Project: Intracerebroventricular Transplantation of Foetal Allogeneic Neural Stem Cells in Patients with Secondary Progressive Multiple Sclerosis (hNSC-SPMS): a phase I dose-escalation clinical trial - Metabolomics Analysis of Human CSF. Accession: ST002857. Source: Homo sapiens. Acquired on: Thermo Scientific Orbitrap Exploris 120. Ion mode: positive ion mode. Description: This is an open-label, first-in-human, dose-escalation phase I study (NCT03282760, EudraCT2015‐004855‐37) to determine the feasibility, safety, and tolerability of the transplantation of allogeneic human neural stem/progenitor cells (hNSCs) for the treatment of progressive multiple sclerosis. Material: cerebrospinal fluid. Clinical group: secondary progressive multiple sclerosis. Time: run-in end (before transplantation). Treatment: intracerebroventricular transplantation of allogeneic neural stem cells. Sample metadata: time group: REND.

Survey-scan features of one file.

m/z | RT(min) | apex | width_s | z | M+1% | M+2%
354.0818 | 0.61 | 6.5e4 | 2 | - | - | -
353.9470 | 0.61 | 5.5e4 | 2 | - | - | -
95.5458 | 0.61 | 3.8e5 | 2 | - | - | -
75.0323 | 0.61 | 3.8e5 | 2 | - | - | -
103.5425 | 0.61 | 2.9e5 | 3 | - | - | -
92.5407 | 0.61 | 2.6e5 | 2 | - | - | -
140.5261 | 0.61 | 1.9e5 | 2 | - | - | -
340.9167 | 0.61 | 1.8e5 | 2 | - | - | -
97.0545 | 0.61 | 1.7e5 | 1 | - | - | -
195.0620 | 0.61 | 1.6e5 | 5 | - | - | -
424.9560 | 0.61 | 1.5e5 | 2 | - | - | -
78.0370 | 0.61 | 1.2e5 | 2 | - | - | -
245.9476 | 0.61 | 1.0e5 | 2 | - | - | -
270.9459 | 0.61 | 7.9e4 | 2 | - | - | -
143.0502 | 0.61 | 6.7e4 | 2 | - | - | -
153.0394 | 0.62 | 3.3e5 | 2 | - | - | -
121.0649 | 0.62 | 3.0e5 | 2 | - | - | -
84.0446 | 0.62 | 2.9e5 | 2 | - | - | -
130.0864 | 0.62 | 2.7e5 | 2 | - | - | -
133.0972 | 0.62 | 2.6e5 | 1 | - | - | -
114.9716 | 0.62 | 1.8e5 | 2 | - | - | -
107.0398 | 0.62 | 1.6e5 | 2 | - | - | -
92.5415 | 0.62 | 1.6e5 | 2 | - | - | -
103.0392 | 0.62 | 1.5e5 | 2 | - | - | -
102.0552 | 0.62 | 1.4e5 | 2 | - | - | -
116.0708 | 0.62 | 1.3e5 | 1 | - | - | -
310.9756 | 0.62 | 1.2e5 | 2 | - | - | -
291.9765 | 0.62 | 5.4e5 | 1 | - | - | -
250.9500 | 0.62 | 4.3e5 | 1 | - | - | -
472.9105 | 0.62 | 3.7e5 | 1 | - | - | -
293.9741 | 0.62 | 1.3e5 | 1 | - | - | -
541.8994 | 0.62 | 1.1e5 | 1 | - | - | -
646.8757 | 0.63 | 2.8e5 | 1 | - | - | -
727.8640 | 0.63 | 2.5e5 | 1 | - | - | -
795.8513 | 0.63 | 2.3e5 | 1 | - | - | -
728.8605 | 0.63 | 2.3e5 | 1 | - | - | -
358.9300 | 0.63 | 1.8e5 | 1 | - | - | -
863.8381 | 0.63 | 1.8e5 | 2 | 1 | 69 | -
426.9174 | 0.63 | 1.7e5 | 1 | - | - | -
494.9049 | 0.63 | 1.6e5 | 1 | - | - | -
738.8612 | 0.63 | 1.3e5 | 1 | - | - | -
266.9276 | 0.63 | 1.2e5 | 1 | - | - | -
746.8563 | 0.63 | 1.2e5 | 1 | - | - | -
253.9097 | 0.63 | 9.2e4 | 1 | - | - | -
136.9696 | 0.63 | 6.4e4 | 1 | - | - | -
658.8747 | 0.63 | 7.9e5 | 2 | 1 | 31 | 21
782.8503 | 0.63 | 5.3e5 | 2 | 2 | 57 | -
714.8631 | 0.63 | 4.8e5 | 2 | 2 | 56 | -
205.9578 | 0.63 | 4.5e5 | 2 | - | - | -
177.9961 | 0.63 | 3.4e5 | 2 | - | - | -
885.3333 | 0.63 | 2.7e5 | 1 | - | - | -
298.1875 | 0.63 | 2.3e5 | 2 | - | - | -
851.3393 | 0.63 | 2.3e5 | 1 | 2 | 100 | -
538.8772 | 0.63 | 1.9e5 | 1 | - | - | -
402.9024 | 0.63 | 1.8e5 | 1 | - | - | -
470.8901 | 0.63 | 1.7e5 | 1 | - | - | -
919.3266 | 0.63 | 1.7e5 | 1 | 2 | 97 | -
334.9150 | 0.63 | 1.6e5 | 2 | - | - | -
606.8649 | 0.63 | 1.6e5 | 1 | - | - | -
562.8922 | 0.63 | 1.3e5 | 1 | - | - | -
878.8123 | 0.63 | 9.8e4 | 1 | - | - | -
220.9345 | 0.64 | 7.8e5 | 2 | - | - | -
850.8379 | 0.64 | 4.7e5 | 2 | 1 | 48 | -
964.3178 | 0.64 | 3.6e5 | 1 | - | - | -
817.3455 | 0.64 | 3.0e5 | 2 | 1 | 26 | -
756.8447 | 0.64 | 2.8e5 | 2 | - | - | -
152.9472 | 0.64 | 2.1e5 | 2 | - | - | -
858.8262 | 0.64 | 2.0e5 | 1 | - | - | -
742.8394 | 0.64 | 1.9e5 | 1 | - | - | -
681.3701 | 0.64 | 1.8e5 | 1 | - | - | -
674.8518 | 0.64 | 1.4e5 | 1 | - | - | -
810.8260 | 0.64 | 1.2e5 | 1 | - | - | -
874.8363 | 0.64 | 9.9e4 | 1 | - | - | -
305.2452 | 0.64 | 7.5e4 | 1 | - | - | -
726.3617 | 0.64 | 7.2e5 | 1 | 2 | 116 | -
963.8163 | 0.64 | 6.8e5 | 1 | 1 | 24 | -
356.9100 | 0.64 | 6.5e5 | 2 | - | - | -
835.8294 | 0.64 | 6.2e5 | 1 | 1 | 27 | -
156.0768 | 0.64 | 6.2e5 | 3 | - | - | -
692.3677 | 0.64 | 6.1e5 | 1 | 2 | 83 | -
628.8588 | 0.64 | 5.1e5 | 2 | - | - | -
896.3301 | 0.64 | 4.9e5 | 1 | 2 | 70 | -
560.8718 | 0.64 | 4.6e5 | 1 | - | - | -
764.8333 | 0.64 | 3.8e5 | 1 | - | - | -
365.1935 | 0.64 | 3.4e5 | 4 | - | - | -
930.3244 | 0.64 | 3.4e5 | 1 | 2 | 137 | -
918.8255 | 0.64 | 3.3e5 | 1 | 1 | 51 | -
624.3802 | 0.64 | 3.1e5 | 1 | 2 | 72 | -
749.3577 | 0.64 | 2.6e5 | 2 | - | - | -
589.8853 | 0.64 | 2.5e5 | 2 | - | - | -
146.1652 | 0.64 | 2.4e5 | 3 | - | - | -
722.8515 | 0.64 | 2.2e5 | 1 | - | - | -
704.3677 | 0.64 | 2.0e5 | 1 | - | - | -
337.0750 | 0.64 | 1.8e5 | 4 | - | - | -
467.1022 | 0.64 | 1.8e5 | 3 | - | - | -
738.3613 | 0.64 | 1.8e5 | 2 | - | - | -
790.8389 | 0.64 | 1.7e5 | 1 | - | - | -
768.3432 | 0.64 | 1.7e5 | 1 | 2 | 92 | -
836.3297 | 0.64 | 1.6e5 | 1 | 2 | 103 | -
802.3364 | 0.64 | 1.6e5 | 1 | - | - | -
319.2243 | 0.64 | 1.5e5 | 2 | - | - | -
926.8133 | 0.64 | 1.5e5 | 1 | - | - | -
383.2041 | 0.64 | 1.3e5 | 3 | - | - | -
424.8972 | 0.65 | 7.6e5 | 2 | - | - | -
650.8504 | 0.65 | 7.5e5 | 1 | - | - | -
794.3490 | 0.65 | 7.4e5 | 1 | 2 | 109 | -
633.1505 | 0.65 | 7.4e5 | 4 | 1 | 53 | 35
718.8380 | 0.65 | 7.3e5 | 1 | - | - | -
699.8546 | 0.65 | 6.4e5 | 1 | - | - | -
733.8480 | 0.65 | 6.1e5 | 1 | 1 | 24 | -
828.3429 | 0.65 | 5.9e5 | 1 | 2 | 76 | -
191.0767 | 0.65 | 5.8e5 | 2 | - | - | -
737.8600 | 0.65 | 5.7e5 | 1 | - | - | -
801.8354 | 0.65 | 5.6e5 | 1 | - | - | -
161.1284 | 0.65 | 5.5e5 | 3 | - | - | -
862.3363 | 0.65 | 5.2e5 | 1 | 2 | 121 | -
492.8843 | 0.65 | 5.1e5 | 2 | - | - | -
293.2087 | 0.65 | 4.2e5 | 4 | - | - | -
903.8163 | 0.65 | 4.1e5 | 1 | - | - | -
869.8228 | 0.65 | 3.7e5 | 1 | 2 | 59 | -
169.0948 | 0.65 | 3.7e5 | 2 | - | - | -
411.0938 | 0.65 | 3.6e5 | 4 | - | - | -
327.0516 | 0.65 | 3.5e5 | 2 | - | - | -
665.8608 | 0.65 | 3.4e5 | 1 | - | - | -
244.9236 | 0.65 | 3.1e5 | 1 | - | - | -
813.3340 | 0.65 | 3.1e5 | 1 | - | - | -
832.8210 | 0.65 | 2.7e5 | 1 | - | - | -
178.0587 | 0.65 | 2.7e5 | 3 | - | - | -
183.1104 | 0.65 | 2.6e5 | 2 | - | - | -
711.8520 | 0.65 | 2.6e5 | 1 | - | - | -
381.2975 | 0.65 | 2.5e5 | 4 | - | - | -
937.8105 | 0.65 | 2.4e5 | 1 | - | - | -
531.0140 | 0.65 | 2.2e5 | 1 | - | - | -
395.0391 | 0.65 | 2.2e5 | 1 | - | - | -
321.2400 | 0.65 | 2.1e5 | 3 | - | - | -
745.8463 | 0.65 | 2.0e5 | 1 | - | - | -
847.8274 | 0.65 | 2.0e5 | 1 | - | - | -
463.0265 | 0.65 | 1.7e5 | 1 | - | - | -
177.0610 | 0.65 | 1.7e5 | 2 | - | - | -
599.0015 | 0.65 | 1.7e5 | 1 | - | - | -
474.9402 | 0.65 | 1.6e5 | 1 | - | - | -
772.3549 | 0.65 | 1.6e5 | 2 | - | - | -
291.1930 | 0.65 | 1.3e5 | 3 | - | - | -
649.1248 | 0.65 | 9.5e4 | 1 | - | - | -
270.9778 | 0.65 | 6.0e5 | 2 | - | - | -
901.8113 | 0.65 | 5.5e5 | 1 | - | - | -
174.9380 | 0.65 | 4.6e5 | 2 | - | - | -
106.9508 | 0.65 | 3.5e5 | 2 | - | - | -
179.0903 | 0.65 | 1.8e5 | 3 | - | - | -
175.1441 | 0.65 | 1.8e5 | 1 | - | - | -
708.1702 | 0.65 | 1.6e5 | 4 | - | - | -
562.1291 | 0.65 | 1.3e5 | 3 | - | - | -
325.2350 | 0.65 | 1.0e5 | 2 | - | - | -
286.9072 | 0.66 | 7.7e5 | 1 | - | - | -
135.0029 | 0.66 | 6.8e5 | 3 | - | - | -
185.0420 | 0.66 | 3.9e5 | 4 | - | - | -
200.0406 | 0.66 | 2.4e5 | 2 | - | - | -
575.1055 | 0.66 | 1.5e5 | 2 | - | - | -
234.8937 | 0.66 | 7.8e5 | 1 | - | - | -
262.9156 | 0.66 | 7.3e5 | 1 | - | - | -
666.7422 | 0.66 | 6.3e5 | 1 | - | - | -
358.8427 | 0.66 | 4.9e5 | 1 | - | - | -
441.1886 | 0.66 | 2.7e5 | 4 | - | - | -
574.7036 | 0.66 | 8.1e5 | 1 | - | - | -
150.9323 | 0.66 | 6.1e5 | 1 | - | - | -
580.6946 | 0.66 | 5.8e5 | 1 | - | - | -
638.6534 | 0.66 | 4.3e5 | 1 | - | - | -
348.8138 | 0.66 | 3.7e5 | 1 | - | - | -
774.6242 | 0.66 | 1.8e5 | 2 | - | - | -
224.8649 | 0.67 | 8.0e5 | 1 | - | - | -
512.7071 | 0.67 | 7.6e5 | 1 | - | - | -
694.6149 | 0.67 | 7.6e5 | 1 | - | - | -
454.7485 | 0.67 | 7.0e5 | 1 | - | - | -
408.7697 | 0.67 | 6.0e5 | 1 | - | - | -
280.8265 | 0.67 | 5.3e5 | 1 | - | - | -
338.7851 | 0.67 | 5.3e5 | 1 | - | - | -
282.8235 | 0.67 | 5.2e5 | 1 | - | - | -
466.7284 | 0.67 | 4.7e5 | 1 | - | - | -
396.7898 | 0.67 | 4.5e5 | 1 | - | - | -
142.9006 | 0.67 | 4.3e5 | 2 | - | - | -
406.7726 | 0.67 | 3.9e5 | 1 | - | - | -
561.1279 | 0.67 | 3.9e5 | 4 | - | - | -
410.7668 | 0.67 | 3.0e5 | 1 | - | - | -
270.8437 | 0.67 | 2.4e5 | 1 | - | - | -
270.7976 | 0.67 | 7.7e5 | 1 | - | - | -
610.5639 | 0.67 | 6.9e5 | 1 | - | - | -
554.6457 | 0.67 | 6.8e5 | 1 | - | - | -
340.7821 | 0.67 | 6.8e5 | 1 | - | - | -
666.5258 | 0.67 | 6.5e5 | 1 | - | - | -
664.5285 | 0.67 | 6.3e5 | 1 | - | - | -
396.7437 | 0.67 | 6.0e5 | 1 | - | - | -
328.8023 | 0.67 | 5.5e5 | 1 | - | - | -
572.6169 | 0.67 | 3.8e5 | 1 | - | - | -
214.8360 | 0.67 | 3.8e5 | 2 | - | - | -
212.8389 | 0.67 | 3.3e5 | 2 | - | - | -
259.0276 | 0.67 | 3.2e5 | 2 | - | - | -
374.9450 | 0.67 | 3.1e5 | 1 | - | - | -
454.7025 | 0.67 | 3.0e5 | 1 | - | - | -
544.7833 | 0.67 | 2.5e5 | 1 | - | - | -
720.4901 | 0.67 | 2.5e5 | 1 | - | - | -
